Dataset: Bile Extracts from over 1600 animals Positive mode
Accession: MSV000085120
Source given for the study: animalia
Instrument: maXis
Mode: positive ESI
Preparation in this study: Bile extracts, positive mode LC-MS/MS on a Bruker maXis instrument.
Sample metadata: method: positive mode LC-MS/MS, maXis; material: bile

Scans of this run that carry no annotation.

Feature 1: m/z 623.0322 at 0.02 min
(623.0333, 100%)
(558.0167, 32%)
(541.0061, 13%)
(540.0051, 98%)
(477.9881, 36%)
(475.9937, 22%)
(455.9880, 17%)
(415.9754, 15%)
(413.9743, 16%)
(393.9729, 21%)

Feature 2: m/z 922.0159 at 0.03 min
(922.0195, 100%)
(789.9768, 7%)
(471.3622, 5%)
(302.1604, 6%)
(301.1031, 8%)
(118.9799, 5%)

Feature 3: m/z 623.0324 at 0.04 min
(623.0316, 99%)
(558.0177, 32%)
(540.0051, 100%)
(477.9889, 39%)
(475.9901, 22%)
(455.9862, 19%)
(415.9691, 13%)
(413.9742, 16%)
(393.9695, 20%)
(331.9519, 12%)

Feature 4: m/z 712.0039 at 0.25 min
(264.8503, 26%)
(242.9309, 26%)
(234.8969, 28%)
(232.8979, 45%)
(226.9516, 65%)
(219.0829, 39%)
(218.9185, 37%)
(216.9245, 100%)
(191.0799, 45%)
(158.9628, 33%)

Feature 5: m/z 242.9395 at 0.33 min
(241.1510, 16%)
(199.1581, 8%)
(193.0078, 7%)
(186.1018, 8%)
(185.9729, 9%)
(184.9810, 100%)
(128.0711, 8%)
(104.1075, 15%)
(100.0814, 7%)
(98.0747, 8%)

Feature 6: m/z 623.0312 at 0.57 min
(623.0327, 90%)
(558.0157, 28%)
(540.0070, 100%)
(477.9872, 32%)
(475.9949, 15%)
(455.9839, 20%)
(415.9644, 14%)
(413.9771, 18%)
(393.9725, 23%)
(331.9558, 12%)

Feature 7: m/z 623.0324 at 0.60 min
(623.0325, 84%)
(558.0123, 29%)
(541.0103, 12%)
(540.0078, 100%)
(477.9854, 39%)
(475.9909, 19%)
(455.9861, 17%)
(415.9582, 18%)
(413.9735, 16%)
(393.9681, 21%)

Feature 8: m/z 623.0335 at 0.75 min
(623.0299, 100%)
(558.0161, 24%)
(541.0091, 14%)
(540.0048, 95%)
(477.9887, 32%)
(475.9928, 18%)
(455.9864, 17%)
(415.9667, 12%)
(413.9778, 24%)
(393.9706, 27%)

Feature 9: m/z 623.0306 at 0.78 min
(623.0316, 83%)
(558.0138, 34%)
(541.0067, 12%)
(540.0072, 100%)
(477.9908, 42%)
(475.9956, 28%)
(455.9897, 25%)
(415.9753, 18%)
(413.9761, 15%)
(393.9677, 25%)

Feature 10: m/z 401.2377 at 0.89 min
(286.1778, 12%)
(215.1417, 20%)
(211.1432, 22%)
(207.1158, 12%)
(191.1027, 43%)
(187.1467, 11%)
(184.1516, 13%)
(183.1508, 100%)
(173.0869, 16%)
(171.1539, 17%)

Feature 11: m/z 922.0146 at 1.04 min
(922.0164, 100%)
(789.9935, 5%)
(748.1880, 5%)
(622.0019, 6%)
(228.1289, 4%)

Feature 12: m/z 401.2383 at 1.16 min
(286.1708, 14%)
(215.1409, 13%)
(211.1431, 42%)
(201.0910, 12%)
(191.1014, 31%)
(187.1444, 17%)
(185.1074, 8%)
(183.1484, 100%)
(173.0965, 8%)
(133.9715, 11%)

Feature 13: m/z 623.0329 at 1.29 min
(623.0311, 94%)
(558.0181, 37%)
(541.0075, 14%)
(540.0060, 100%)
(477.9883, 43%)
(475.9951, 25%)
(455.9867, 20%)
(415.9703, 17%)
(393.9686, 24%)
(331.9516, 14%)

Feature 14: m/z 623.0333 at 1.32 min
(623.0331, 83%)
(558.0161, 33%)
(541.0067, 11%)
(540.0047, 100%)
(477.9888, 37%)
(475.9945, 22%)
(455.9878, 18%)
(415.9708, 14%)
(413.9771, 14%)
(393.9702, 24%)

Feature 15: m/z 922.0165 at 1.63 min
(922.0151, 100%)
(575.1736, 5%)
(521.1773, 5%)
(484.1765, 6%)
(432.4903, 7%)
(305.0799, 5%)
(219.0630, 6%)
(219.0295, 6%)

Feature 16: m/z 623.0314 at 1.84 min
(623.0320, 90%)
(558.0193, 31%)
(541.0121, 12%)
(540.0051, 100%)
(477.9891, 40%)
(475.9953, 27%)
(455.9897, 20%)
(415.9727, 16%)
(413.9750, 12%)
(393.9676, 21%)

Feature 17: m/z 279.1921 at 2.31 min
(270.1956, 21%)
(254.1674, 19%)
(253.1682, 100%)
(246.1551, 31%)
(229.1281, 19%)
(211.1225, 23%)
(189.1269, 25%)
(185.1028, 23%)
(183.1263, 27%)
(112.0932, 14%)

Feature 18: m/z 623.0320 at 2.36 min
(623.0300, 87%)
(558.0179, 32%)
(541.0085, 14%)
(540.0064, 100%)
(477.9898, 33%)
(475.9891, 21%)
(455.9879, 19%)
(415.9678, 16%)
(413.9743, 17%)
(393.9700, 23%)

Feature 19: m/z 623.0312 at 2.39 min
(623.0312, 91%)
(558.0165, 32%)
(541.0091, 14%)
(540.0052, 100%)
(477.9865, 41%)
(475.9949, 28%)
(455.9833, 19%)
(413.9745, 16%)
(393.9699, 28%)
(331.9532, 14%)

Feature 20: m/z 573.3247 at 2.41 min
(344.1430, 24%)
(343.1574, 86%)
(244.0970, 59%)
(228.1308, 27%)
(226.0810, 28%)
(215.1427, 22%)
(213.1600, 34%)
(185.1660, 100%)
(118.0919, 21%)
(101.0750, 23%)

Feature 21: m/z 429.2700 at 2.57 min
(255.1156, 7%)
(204.1052, 15%)
(203.1031, 100%)
(201.0876, 12%)
(199.1810, 18%)
(187.1079, 8%)
(183.1031, 7%)
(175.1153, 7%)
(173.0912, 16%)
(155.0786, 7%)

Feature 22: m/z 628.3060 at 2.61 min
(449.2157, 13%)
(437.2076, 16%)
(340.1495, 28%)
(243.1339, 16%)
(225.1236, 44%)
(215.1413, 100%)
(197.1290, 51%)
(169.0996, 13%)
(141.1047, 16%)
(133.0629, 39%)

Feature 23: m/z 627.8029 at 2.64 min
(437.1941, 21%)
(341.1715, 23%)
(340.1501, 35%)
(243.1350, 24%)
(225.1231, 62%)
(216.1446, 19%)
(215.1391, 100%)
(197.1281, 53%)
(169.1008, 21%)
(133.0636, 33%)

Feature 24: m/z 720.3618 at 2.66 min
(720.3579, 35%)
(516.2456, 63%)
(506.2640, 16%)
(435.1869, 23%)
(417.1808, 100%)
(399.1694, 18%)
(334.1433, 22%)
(235.0743, 91%)
(187.1089, 32%)
(154.0527, 16%)

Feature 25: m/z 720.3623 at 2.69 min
(720.3674, 69%)
(534.2542, 25%)
(516.2502, 45%)
(435.1870, 31%)
(418.1829, 31%)
(417.1808, 100%)
(399.1761, 19%)
(334.1436, 45%)
(235.0744, 92%)
(187.1115, 25%)

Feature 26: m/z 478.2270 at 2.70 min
(478.2264, 100%)
(408.1925, 19%)
(407.1902, 94%)
(361.1828, 26%)
(294.1057, 57%)
(276.0931, 17%)
(205.0683, 19%)
(159.1121, 16%)
(129.1075, 35%)
(120.0837, 17%)

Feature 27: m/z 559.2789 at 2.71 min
(557.3746, 67%)
(344.1418, 68%)
(298.1397, 33%)
(245.0739, 41%)
(229.1212, 21%)
(217.1567, 29%)
(201.0869, 42%)
(186.0878, 100%)
(169.0657, 36%)
(129.1061, 22%)

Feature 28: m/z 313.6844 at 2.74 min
(296.1613, 100%)
(279.1492, 18%)
(278.1512, 33%)
(268.1645, 23%)
(250.1545, 28%)
(185.1055, 23%)
(183.1111, 44%)
(140.0489, 20%)
(130.0535, 26%)
(112.0920, 18%)

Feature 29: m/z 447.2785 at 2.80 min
(216.1356, 10%)
(215.1380, 60%)
(201.1234, 11%)
(197.1280, 61%)
(188.1411, 10%)
(187.1442, 100%)
(187.1077, 11%)
(152.1077, 18%)
(142.1232, 12%)
(129.1018, 20%)

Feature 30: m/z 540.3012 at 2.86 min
(326.1703, 14%)
(314.2088, 5%)
(228.1113, 13%)
(227.1016, 100%)
(216.1453, 11%)
(215.1396, 63%)
(200.1118, 12%)
(199.1078, 56%)
(199.0721, 8%)
(120.0808, 6%)

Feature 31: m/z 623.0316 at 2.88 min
(623.0319, 95%)
(558.0162, 33%)
(540.0058, 100%)
(477.9871, 39%)
(475.9922, 22%)
(455.9876, 19%)
(415.9712, 14%)
(413.9760, 16%)
(393.9693, 22%)
(331.9542, 12%)

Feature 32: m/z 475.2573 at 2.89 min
(234.1358, 9%)
(233.1312, 89%)
(216.1421, 10%)
(215.1397, 100%)
(201.1244, 12%)
(173.1284, 9%)
(169.1362, 55%)
(141.1014, 9%)
(124.1149, 8%)
(110.0779, 9%)

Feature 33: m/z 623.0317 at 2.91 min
(623.0322, 100%)
(558.0175, 33%)
(540.0057, 99%)
(477.9894, 45%)
(475.9915, 19%)
(455.9883, 22%)
(415.9684, 15%)
(413.9767, 15%)
(393.9691, 27%)
(331.9518, 15%)

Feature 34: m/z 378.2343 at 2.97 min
(339.2344, 13%)
(283.1734, 74%)
(243.1338, 17%)
(227.1552, 15%)
(226.1553, 100%)
(215.1395, 67%)
(155.0838, 37%)
(136.0770, 21%)
(129.1059, 78%)
(127.0903, 38%)

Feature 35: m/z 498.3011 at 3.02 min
(498.3017, 100%)
(386.2195, 18%)
(385.2180, 100%)
(271.1760, 35%)
(211.1081, 22%)
(183.1137, 69%)
(175.1204, 11%)
(158.0940, 16%)
(115.0900, 11%)
(112.0899, 13%)

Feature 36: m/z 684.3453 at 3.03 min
(684.3429, 23%)
(622.0373, 34%)
(473.2267, 56%)
(471.2421, 22%)
(471.2118, 22%)
(359.1551, 23%)
(244.1345, 18%)
(243.1331, 95%)
(227.1059, 26%)
(215.1389, 100%)

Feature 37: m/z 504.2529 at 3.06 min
(272.1265, 18%)
(241.1228, 13%)
(235.0767, 15%)
(229.1259, 20%)
(201.1283, 30%)
(197.1351, 13%)
(187.1102, 100%)
(183.1130, 20%)
(173.1283, 34%)
(129.1077, 15%)

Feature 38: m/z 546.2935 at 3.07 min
(513.3184, 27%)
(512.3173, 100%)
(383.2766, 38%)
(229.1193, 29%)
(225.1722, 27%)
(215.1414, 61%)
(203.1014, 37%)
(201.1231, 45%)
(141.1046, 33%)
(133.0630, 57%)

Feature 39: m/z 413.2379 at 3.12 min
(254.1461, 16%)
(231.1746, 23%)
(226.1600, 18%)
(183.1499, 14%)
(183.0766, 40%)
(157.1330, 15%)
(155.0833, 100%)
(143.1201, 12%)
(132.1026, 22%)
(120.0797, 12%)

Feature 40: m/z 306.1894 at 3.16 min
(294.1776, 12%)
(280.2006, 13%)
(212.1487, 17%)
(211.1437, 100%)
(195.1155, 17%)
(184.1523, 12%)
(183.1479, 61%)
(167.1137, 12%)
(126.0569, 18%)
(98.0606, 14%)

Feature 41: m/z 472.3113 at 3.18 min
(246.1453, 28%)
(243.1340, 23%)
(227.1729, 22%)
(199.1824, 100%)
(197.1308, 20%)
(189.1227, 34%)
(185.1686, 19%)
(171.1162, 27%)
(132.1057, 37%)
(120.0850, 26%)

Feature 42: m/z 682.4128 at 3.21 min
(682.4114, 36%)
(570.3279, 24%)
(569.3281, 100%)
(472.2753, 23%)
(421.2780, 18%)
(409.2428, 23%)
(308.1946, 51%)
(212.1460, 20%)
(211.1447, 80%)
(183.1499, 61%)

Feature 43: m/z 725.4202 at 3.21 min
(499.2977, 17%)
(498.2909, 100%)
(480.2807, 6%)
(401.2391, 10%)
(325.1636, 6%)
(308.1985, 9%)
(215.1442, 7%)
(211.1469, 10%)
(200.1431, 11%)
(195.1101, 7%)

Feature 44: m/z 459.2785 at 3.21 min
(245.1868, 22%)
(229.1229, 20%)
(215.1036, 41%)
(202.1237, 17%)
(201.1262, 100%)
(197.1275, 17%)
(187.1102, 38%)
(129.1041, 18%)
(120.0819, 24%)
(102.0582, 16%)

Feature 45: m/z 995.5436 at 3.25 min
(995.5389, 21%)
(783.3939, 18%)
(714.3441, 12%)
(713.3539, 30%)
(712.3530, 59%)
(615.2900, 12%)
(500.3120, 16%)
(272.1589, 14%)
(229.1531, 100%)
(213.1618, 11%)

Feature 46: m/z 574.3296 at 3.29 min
(279.1365, 38%)
(247.1104, 90%)
(230.0855, 41%)
(229.1580, 26%)
(215.1370, 100%)
(201.1222, 21%)
(197.1280, 26%)
(166.0874, 95%)
(129.1045, 34%)
(120.0830, 22%)

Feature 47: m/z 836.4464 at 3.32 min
(454.2007, 6%)
(384.2320, 23%)
(383.2282, 100%)
(326.1869, 8%)
(286.1772, 22%)
(266.1515, 9%)
(230.1117, 6%)
(230.0960, 6%)
(230.0676, 5%)
(215.1391, 6%)

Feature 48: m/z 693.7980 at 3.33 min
(468.2451, 19%)
(440.2462, 11%)
(397.2424, 66%)
(386.1544, 17%)
(360.1534, 14%)
(359.1551, 60%)
(300.1538, 12%)
(229.1562, 100%)
(227.1014, 30%)
(120.0822, 12%)

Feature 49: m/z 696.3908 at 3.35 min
(468.2461, 11%)
(397.2366, 19%)
(359.1566, 8%)
(355.1584, 8%)
(300.1568, 10%)
(230.1576, 17%)
(229.1550, 100%)
(199.1073, 7%)
(187.0719, 11%)
(169.0980, 10%)

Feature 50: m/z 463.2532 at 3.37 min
(264.1418, 15%)
(263.1385, 100%)
(240.1328, 6%)
(229.1157, 7%)
(201.1237, 15%)
(187.1153, 7%)
(173.1277, 19%)
(136.0806, 11%)
(129.1010, 10%)
(120.0842, 22%)

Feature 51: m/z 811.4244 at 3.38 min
(583.2714, 22%)
(415.1756, 11%)
(398.2444, 14%)
(397.2415, 55%)
(387.1861, 13%)
(302.1011, 23%)
(300.1901, 8%)
(245.0751, 11%)
(230.1566, 18%)
(229.1570, 100%)

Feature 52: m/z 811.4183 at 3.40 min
(811.4139, 10%)
(583.2704, 11%)
(397.2434, 54%)
(328.1093, 10%)
(302.1033, 31%)
(300.1838, 13%)
(245.1094, 10%)
(230.1575, 15%)
(229.1549, 100%)
(136.0808, 12%)

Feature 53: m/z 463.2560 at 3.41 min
(264.1451, 11%)
(263.1384, 100%)
(240.1286, 7%)
(229.1199, 9%)
(215.1411, 10%)
(199.1852, 8%)
(197.1327, 7%)
(173.1310, 31%)
(129.1085, 7%)
(120.0829, 9%)

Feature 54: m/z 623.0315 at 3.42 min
(623.0326, 100%)
(558.0188, 37%)
(540.0066, 100%)
(477.9881, 40%)
(475.9940, 26%)
(455.9863, 21%)
(415.9691, 18%)
(413.9752, 16%)
(393.9720, 24%)
(331.9550, 17%)

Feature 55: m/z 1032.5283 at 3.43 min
(1032.5352, 20%)
(774.3846, 9%)
(773.3792, 34%)
(772.3724, 100%)
(754.3674, 6%)
(675.3230, 5%)
(641.2874, 4%)
(383.1957, 4%)
(282.1395, 6%)
(261.1601, 7%)

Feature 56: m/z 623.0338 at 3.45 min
(623.0306, 90%)
(558.0157, 31%)
(541.0095, 13%)
(540.0051, 100%)
(477.9901, 40%)
(475.9944, 23%)
(455.9840, 21%)
(415.9707, 14%)
(413.9740, 13%)
(393.9694, 22%)

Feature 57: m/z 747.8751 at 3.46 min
(544.2204, 29%)
(516.2285, 22%)
(499.2920, 26%)
(498.2892, 100%)
(454.2305, 18%)
(445.1515, 38%)
(427.1428, 23%)
(356.1100, 28%)
(341.1437, 20%)
(191.1041, 41%)

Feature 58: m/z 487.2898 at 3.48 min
(396.2554, 13%)
(283.1772, 23%)
(243.1314, 20%)
(226.1559, 53%)
(219.1163, 30%)
(215.1393, 23%)
(191.1203, 62%)
(155.0835, 21%)
(129.1053, 26%)
(120.0830, 100%)

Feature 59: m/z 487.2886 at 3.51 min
(283.1771, 24%)
(243.1353, 70%)
(226.1537, 43%)
(225.1224, 35%)
(219.1136, 45%)
(215.1415, 32%)
(199.1729, 24%)
(197.1262, 33%)
(191.1168, 32%)
(120.0825, 100%)

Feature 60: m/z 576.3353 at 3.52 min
(316.1826, 27%)
(261.1560, 19%)
(233.1656, 15%)
(230.1563, 19%)
(229.1566, 100%)
(215.1451, 10%)
(201.1282, 8%)
(185.0930, 18%)
(157.0977, 8%)
(129.1063, 8%)

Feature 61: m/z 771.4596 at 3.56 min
(771.4692, 26%)
(454.3008, 46%)
(426.3117, 36%)
(342.2196, 17%)
(341.2181, 100%)
(313.2221, 38%)
(229.1204, 20%)
(228.1354, 79%)
(227.1742, 29%)
(199.1823, 50%)

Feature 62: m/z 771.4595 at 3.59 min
(771.4610, 16%)
(454.2969, 33%)
(426.3081, 26%)
(342.2198, 17%)
(341.2159, 100%)
(313.2186, 26%)
(229.1167, 18%)
(228.1327, 57%)
(227.1769, 19%)
(199.1804, 37%)

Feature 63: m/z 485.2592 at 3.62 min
(243.1302, 10%)
(230.1549, 13%)
(229.1559, 100%)
(223.0715, 24%)
(197.1297, 13%)
(183.1176, 10%)
(177.0721, 14%)
(175.1198, 16%)
(167.0844, 10%)
(120.0824, 37%)

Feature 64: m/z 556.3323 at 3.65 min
(554.3110, 6%)
(328.2265, 5%)
(229.1540, 7%)
(229.1219, 21%)
(216.1420, 15%)
(215.1387, 100%)
(202.1230, 6%)
(201.1196, 19%)
(201.0956, 5%)
(120.0844, 9%)

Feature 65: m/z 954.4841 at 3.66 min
(952.4997, 43%)
(611.3826, 12%)
(608.3796, 13%)
(500.2703, 14%)
(499.2939, 19%)
(498.2867, 100%)
(409.2442, 16%)
(385.2322, 13%)
(308.1949, 12%)
(229.1581, 17%)

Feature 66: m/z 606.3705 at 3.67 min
(494.2933, 18%)
(479.3046, 22%)
(462.3086, 9%)
(461.2989, 29%)
(444.2917, 36%)
(443.2908, 100%)
(426.2656, 9%)
(425.2789, 32%)
(351.2343, 9%)
(333.2248, 18%)

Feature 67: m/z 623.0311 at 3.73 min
(623.0341, 87%)
(558.0179, 30%)
(541.0092, 11%)
(540.0048, 100%)
(477.9884, 40%)
(475.9932, 20%)
(455.9879, 19%)
(415.9682, 13%)
(413.9754, 13%)
(393.9730, 24%)

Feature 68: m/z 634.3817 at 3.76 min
(590.3871, 25%)
(479.3126, 19%)
(461.3027, 16%)
(443.2889, 32%)
(392.1376, 21%)
(263.0984, 35%)
(236.1105, 19%)
(235.1074, 100%)
(120.0831, 16%)
(112.0883, 55%)

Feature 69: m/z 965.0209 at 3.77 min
(483.3121, 20%)
(482.3135, 100%)
(464.3001, 52%)
(447.2906, 33%)
(446.2886, 47%)
(429.2773, 38%)
(428.2756, 95%)
(411.2720, 30%)
(410.2697, 95%)
(335.2398, 21%)

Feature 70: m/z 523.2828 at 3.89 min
(514.3491, 19%)
(513.3381, 35%)
(396.2607, 21%)
(287.1415, 26%)
(283.1764, 57%)
(226.1554, 100%)
(217.1319, 18%)
(155.0847, 25%)
(129.1040, 38%)
(120.0827, 34%)

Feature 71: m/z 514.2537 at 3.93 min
(478.2295, 22%)
(353.2045, 50%)
(336.2026, 23%)
(335.1998, 100%)
(317.1942, 59%)
(227.1427, 27%)
(209.1328, 94%)
(208.0674, 37%)
(197.1350, 26%)
(126.0245, 52%)

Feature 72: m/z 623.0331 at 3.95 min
(623.0310, 93%)
(558.0173, 30%)
(541.0121, 11%)
(540.0071, 100%)
(477.9899, 36%)
(475.9945, 22%)
(455.9852, 18%)
(415.9709, 12%)
(413.9767, 12%)
(393.9711, 18%)

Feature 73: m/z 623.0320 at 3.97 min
(623.0327, 97%)
(558.0161, 31%)
(541.0089, 15%)
(540.0057, 100%)
(477.9897, 38%)
(475.9921, 21%)
(455.9878, 24%)
(415.9740, 14%)
(413.9752, 15%)
(393.9696, 24%)

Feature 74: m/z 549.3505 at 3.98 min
(549.3456, 24%)
(530.3179, 17%)
(422.2892, 25%)
(404.2779, 46%)
(387.2665, 19%)
(386.2675, 100%)
(369.2468, 35%)
(368.2621, 30%)
(351.2314, 23%)
(128.0748, 16%)

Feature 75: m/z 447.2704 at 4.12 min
(447.2677, 100%)
(445.2488, 61%)
(335.2333, 18%)
(225.1308, 10%)
(223.1537, 14%)
(209.1286, 15%)
(158.0804, 12%)
(145.1038, 16%)
(136.0638, 88%)
(132.1016, 11%)

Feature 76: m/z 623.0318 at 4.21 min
(623.0312, 95%)
(558.0170, 32%)
(541.0085, 12%)
(540.0051, 100%)
(477.9897, 38%)
(475.9925, 19%)
(455.9883, 18%)
(415.9741, 15%)
(413.9750, 16%)
(393.9697, 24%)

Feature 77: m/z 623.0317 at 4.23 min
(623.0311, 100%)
(558.0171, 31%)
(541.0085, 13%)
(540.0067, 93%)
(477.9885, 36%)
(475.9938, 21%)
(455.9866, 21%)
(415.9723, 13%)
(413.9797, 14%)
(393.9706, 19%)

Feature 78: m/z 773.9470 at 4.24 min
(516.2969, 8%)
(499.2903, 8%)
(498.2873, 23%)
(481.2794, 12%)
(480.2767, 40%)
(464.2670, 9%)
(463.2694, 29%)
(462.2657, 100%)
(338.2549, 5%)
(337.2517, 16%)

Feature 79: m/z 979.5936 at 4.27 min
(498.2867, 22%)
(481.2789, 11%)
(480.2754, 40%)
(464.2945, 21%)
(463.2693, 29%)
(462.2654, 100%)
(447.2917, 8%)
(446.2881, 27%)
(428.2779, 11%)
(337.2509, 15%)

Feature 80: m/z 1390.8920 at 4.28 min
(929.6049, 5%)
(928.5986, 16%)
(927.5995, 29%)
(466.3039, 6%)
(465.3023, 29%)
(464.2986, 100%)
(447.2923, 8%)
(446.2886, 34%)
(428.2769, 4%)

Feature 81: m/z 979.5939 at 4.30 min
(498.2864, 21%)
(481.2802, 11%)
(480.2762, 39%)
(464.2946, 22%)
(463.2687, 30%)
(462.2653, 100%)
(447.2918, 8%)
(446.2882, 27%)
(428.2784, 11%)
(337.2510, 16%)

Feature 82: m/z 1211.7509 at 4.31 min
(980.5970, 39%)
(979.6033, 56%)
(523.3351, 55%)
(516.2932, 67%)
(498.2885, 62%)
(480.2791, 41%)
(465.3031, 26%)
(464.2991, 100%)
(462.2668, 59%)
(446.2880, 32%)

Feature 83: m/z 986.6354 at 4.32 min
(523.3381, 62%)
(506.3358, 22%)
(505.3250, 77%)
(488.3227, 25%)
(487.3147, 85%)
(470.3102, 33%)
(469.3061, 100%)
(462.2642, 33%)
(337.2508, 38%)
(133.0629, 23%)

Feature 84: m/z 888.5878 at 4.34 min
(465.3029, 18%)
(464.2955, 50%)
(447.2953, 34%)
(446.2880, 100%)
(429.2791, 22%)
(428.2791, 90%)
(411.2734, 19%)
(410.2683, 42%)
(353.2473, 18%)
(335.2373, 53%)

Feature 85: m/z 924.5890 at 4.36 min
(516.2960, 6%)
(499.2914, 5%)
(498.2855, 17%)
(481.2800, 10%)
(480.2772, 34%)
(464.2691, 9%)
(463.2694, 31%)
(462.2660, 100%)
(338.2551, 5%)
(337.2506, 18%)

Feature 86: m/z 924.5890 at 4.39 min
(500.2967, 10%)
(498.2824, 15%)
(481.2831, 12%)
(480.2774, 35%)
(464.2816, 17%)
(463.2680, 29%)
(462.2659, 100%)
(446.2876, 20%)
(428.2815, 11%)
(337.2500, 20%)

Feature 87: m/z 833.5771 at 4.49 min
(428.2477, 22%)
(427.2438, 85%)
(390.2688, 18%)
(389.2659, 71%)
(373.2723, 40%)
(372.2582, 26%)
(371.2562, 100%)
(354.2499, 28%)
(353.2456, 94%)
(255.2096, 18%)

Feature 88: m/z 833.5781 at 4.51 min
(428.2473, 27%)
(427.2430, 100%)
(389.2681, 55%)
(373.2685, 23%)
(372.2586, 24%)
(371.2566, 93%)
(355.2596, 16%)
(354.2496, 32%)
(353.2461, 92%)
(255.2123, 24%)

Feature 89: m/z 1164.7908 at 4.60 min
(933.6355, 6%)
(932.6342, 20%)
(931.6289, 35%)
(467.3199, 29%)
(466.3150, 100%)
(449.3059, 7%)
(448.3038, 29%)
(431.2935, 7%)
(430.2929, 29%)
(412.2841, 15%)

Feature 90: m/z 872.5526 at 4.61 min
(466.3138, 9%)
(448.3039, 12%)
(431.2969, 12%)
(430.2931, 43%)
(414.2899, 5%)
(413.2862, 28%)
(412.2827, 100%)
(338.2545, 7%)
(337.2513, 27%)
(319.2414, 7%)

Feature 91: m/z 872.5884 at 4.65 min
(467.3117, 12%)
(466.3149, 14%)
(448.3038, 16%)
(431.2972, 14%)
(430.2926, 52%)
(413.2863, 28%)
(412.2821, 100%)
(389.2675, 16%)
(353.2454, 21%)
(337.2511, 24%)

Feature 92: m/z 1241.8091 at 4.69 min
(837.5400, 6%)
(836.5378, 20%)
(835.5340, 36%)
(447.2703, 9%)
(430.2628, 26%)
(429.2593, 100%)
(425.3064, 5%)
(424.3049, 9%)
(407.2773, 8%)
(389.2673, 5%)

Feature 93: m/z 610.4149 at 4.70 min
(407.2768, 12%)
(390.2702, 11%)
(389.2668, 41%)
(372.2595, 11%)
(371.2571, 42%)
(354.2494, 26%)
(353.2458, 100%)
(335.2355, 27%)
(271.1684, 13%)
(245.1543, 10%)

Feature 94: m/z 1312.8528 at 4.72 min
(907.5793, 6%)
(906.5773, 9%)
(502.3040, 8%)
(501.3055, 30%)
(500.3024, 100%)
(483.2954, 9%)
(482.2914, 32%)
(466.2822, 4%)
(465.2851, 12%)
(464.2816, 43%)

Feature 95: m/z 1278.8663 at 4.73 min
(467.3181, 29%)
(466.3143, 100%)
(449.3092, 10%)
(448.3042, 35%)
(447.3101, 17%)
(431.2975, 11%)
(430.2943, 43%)
(412.2840, 26%)
(407.2762, 11%)
(389.2679, 12%)

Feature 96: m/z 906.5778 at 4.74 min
(501.3047, 3%)
(500.3022, 12%)
(483.2938, 4%)
(482.2910, 16%)
(466.2829, 8%)
(465.2845, 28%)
(464.2809, 100%)
(339.2669, 4%)

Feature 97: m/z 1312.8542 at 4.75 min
(907.5816, 4%)
(906.5789, 8%)
(502.3060, 9%)
(501.3062, 30%)
(500.3023, 100%)
(483.2958, 10%)
(482.2921, 32%)
(466.2835, 4%)
(465.2853, 14%)
(464.2815, 44%)

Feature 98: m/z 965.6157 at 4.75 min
(500.3018, 13%)
(482.2921, 18%)
(466.3073, 14%)
(465.2843, 30%)
(464.2813, 100%)
(448.3040, 13%)
(430.2934, 36%)
(413.2865, 16%)
(412.2826, 52%)
(337.2522, 10%)

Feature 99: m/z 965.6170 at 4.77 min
(500.3045, 13%)
(482.2943, 17%)
(466.3017, 17%)
(465.2863, 30%)
(464.2809, 100%)
(448.3059, 16%)
(430.2930, 47%)
(413.2867, 18%)
(412.2826, 64%)
(337.2523, 13%)

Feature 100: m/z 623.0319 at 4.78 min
(623.0326, 96%)
(558.0173, 34%)
(541.0057, 12%)
(540.0068, 100%)
(477.9886, 36%)
(475.9928, 22%)
(455.9874, 20%)
(415.9702, 14%)
(413.9764, 15%)
(393.9691, 22%)

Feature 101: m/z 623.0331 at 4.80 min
(623.0328, 98%)
(558.0162, 32%)
(541.0085, 14%)
(540.0060, 100%)
(477.9876, 37%)
(475.9940, 23%)
(455.9888, 19%)
(415.9726, 15%)
(413.9778, 13%)
(393.9689, 20%)

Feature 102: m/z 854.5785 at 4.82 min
(449.3076, 30%)
(448.3037, 100%)
(431.2968, 5%)
(430.2922, 21%)
(412.2829, 6%)
(373.2719, 14%)
(356.2656, 8%)
(355.2614, 28%)
(337.2512, 9%)
(309.2575, 23%)

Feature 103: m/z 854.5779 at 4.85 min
(449.3068, 27%)
(448.3037, 100%)
(430.2963, 29%)
(414.2979, 20%)
(412.2827, 14%)
(373.2738, 16%)
(371.2578, 11%)
(355.2636, 30%)
(337.2520, 16%)
(309.2584, 17%)

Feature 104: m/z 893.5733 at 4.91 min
(489.3025, 9%)
(488.3020, 40%)
(487.3007, 100%)
(469.2924, 4%)
(430.2682, 4%)
(429.2603, 10%)
(425.3023, 4%)
(411.2885, 3%)

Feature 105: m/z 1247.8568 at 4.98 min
(841.5731, 10%)
(840.5684, 33%)
(839.5653, 61%)
(818.5883, 6%)
(817.5837, 6%)
(449.2872, 6%)
(432.2782, 26%)
(431.2751, 100%)
(426.3193, 10%)
(373.2723, 9%)

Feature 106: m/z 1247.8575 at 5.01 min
(841.5726, 8%)
(840.5681, 29%)
(839.5646, 55%)
(818.5900, 8%)
(817.5828, 7%)
(432.2792, 27%)
(431.2751, 100%)
(427.3247, 9%)
(426.3190, 16%)
(373.2724, 13%)

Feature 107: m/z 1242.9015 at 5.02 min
(839.5660, 32%)
(818.5882, 30%)
(817.5820, 56%)
(431.2756, 63%)
(427.3229, 27%)
(426.3200, 100%)
(391.2837, 9%)
(374.2768, 17%)
(373.2724, 60%)
(355.2627, 22%)

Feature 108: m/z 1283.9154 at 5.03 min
(876.6287, 23%)
(875.6257, 40%)
(449.3232, 20%)
(432.3181, 30%)
(431.3135, 100%)
(414.3075, 13%)
(413.3036, 43%)
(374.2758, 13%)
(373.2721, 49%)
(355.2614, 17%)

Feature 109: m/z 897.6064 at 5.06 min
(491.3256, 6%)
(490.3194, 28%)
(489.3163, 100%)
(488.2975, 12%)
(487.3017, 5%)
(432.3093, 4%)
(415.3050, 3%)
(414.2983, 13%)

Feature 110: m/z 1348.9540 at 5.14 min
(900.6396, 7%)
(899.6378, 12%)
(489.3175, 8%)
(472.3023, 8%)
(451.3236, 29%)
(450.3191, 100%)
(433.3122, 9%)
(432.3087, 33%)
(415.3027, 10%)
(414.2982, 33%)

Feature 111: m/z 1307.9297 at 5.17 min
(900.6379, 5%)
(899.6367, 8%)
(489.3200, 4%)
(452.3269, 5%)
(451.3232, 29%)
(450.3200, 100%)
(433.3128, 9%)
(432.3094, 32%)
(415.3021, 11%)
(414.2982, 37%)

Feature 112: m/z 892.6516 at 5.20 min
(490.3195, 6%)
(489.3171, 95%)
(486.3647, 6%)
(485.3663, 26%)
(484.3611, 88%)
(432.3173, 28%)
(431.3145, 100%)
(414.3088, 30%)
(413.3031, 99%)
(355.2598, 6%)

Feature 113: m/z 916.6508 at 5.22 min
(451.3232, 6%)
(450.3184, 19%)
(433.3126, 7%)
(432.3087, 26%)
(416.3044, 5%)
(415.3011, 30%)
(414.2978, 100%)
(339.2670, 6%)

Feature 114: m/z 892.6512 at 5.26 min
(489.3167, 100%)
(488.2980, 29%)
(487.3040, 18%)
(486.3188, 23%)
(485.3589, 14%)
(484.3615, 59%)
(432.3141, 19%)
(431.3133, 71%)
(414.3012, 26%)
(413.3046, 75%)

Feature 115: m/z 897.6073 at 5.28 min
(491.3196, 7%)
(490.3189, 30%)
(489.3159, 100%)
(488.2978, 23%)
(487.3196, 8%)
(486.3210, 16%)
(450.3223, 8%)
(432.3067, 13%)
(415.3039, 12%)
(414.2986, 60%)

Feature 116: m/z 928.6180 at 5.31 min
(521.3311, 25%)
(520.3259, 100%)
(502.3152, 22%)
(484.3073, 32%)
(432.3093, 15%)
(414.2985, 49%)
(383.3335, 25%)
(373.2716, 20%)
(365.3168, 17%)
(355.2616, 23%)

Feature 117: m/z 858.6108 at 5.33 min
(544.3604, 14%)
(472.3022, 39%)
(450.3203, 13%)
(432.3105, 19%)
(415.3063, 33%)
(414.2991, 100%)
(413.2784, 16%)
(412.2816, 19%)
(373.2734, 23%)
(355.2626, 18%)

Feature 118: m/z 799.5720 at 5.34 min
(414.2668, 8%)
(413.2645, 100%)
(392.2870, 8%)
(391.2831, 28%)
(374.2754, 13%)
(373.2721, 50%)
(356.2663, 11%)
(355.2620, 42%)
(337.2513, 8%)
(309.2568, 22%)
